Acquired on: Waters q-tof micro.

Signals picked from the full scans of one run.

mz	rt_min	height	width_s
670.610	6.49	6.6e3	3
686.585	6.49	4.0e3	3
880.712	6.49	3.2e3	3
707.684	6.49	2.0e3	2
722.514	6.49	1.7e3	5
698.638	6.49	1.4e3	3
630.617	6.49	5.0e3	3
648.627	6.50	4.6e3	3
676.662	6.50	2.3e3	5
922.728	6.50	2.7e3	3
790.556	6.50	1.7e3	4
682.684	6.51	3.9e3	2
662.585	6.51	6.0e3	2
684.627	6.52	3.3e3	2
683.696	6.52	1.5e3	2
826.667	6.52	1.8e3	2
700.601	6.52	1.7e3	3
842.660	6.52	1.4e3	2
852.690	6.52	2.7e3	3
644.636	6.52	2.4e3	2
662.648	6.53	1.7e3	2
1076.806	6.53	3.7e3	3
630.581	6.53	5.8e3	2
367.337	6.53	5.4e3	2
643.577	6.53	5.3e3	3
385.347	6.53	4.8e3	2
607.507	6.53	4.3e3	2
226.954	6.53	1.9e3	2
853.693	6.53	1.3e3	5
602.552	6.54	1.0e4	2
623.481	6.54	7.5e3	3
186.221	6.54	1.5e3	11
1052.805	6.54	1.8e3	4
651.655	6.54	1.7e3	1
102.128	6.55	2.6e3	33
974.756	6.55	2.1e3	4
815.709	6.55	1.9e3	4
836.697	6.55	3.6e3	3
814.716	6.55	3.0e3	2
852.673	6.55	1.9e3	2
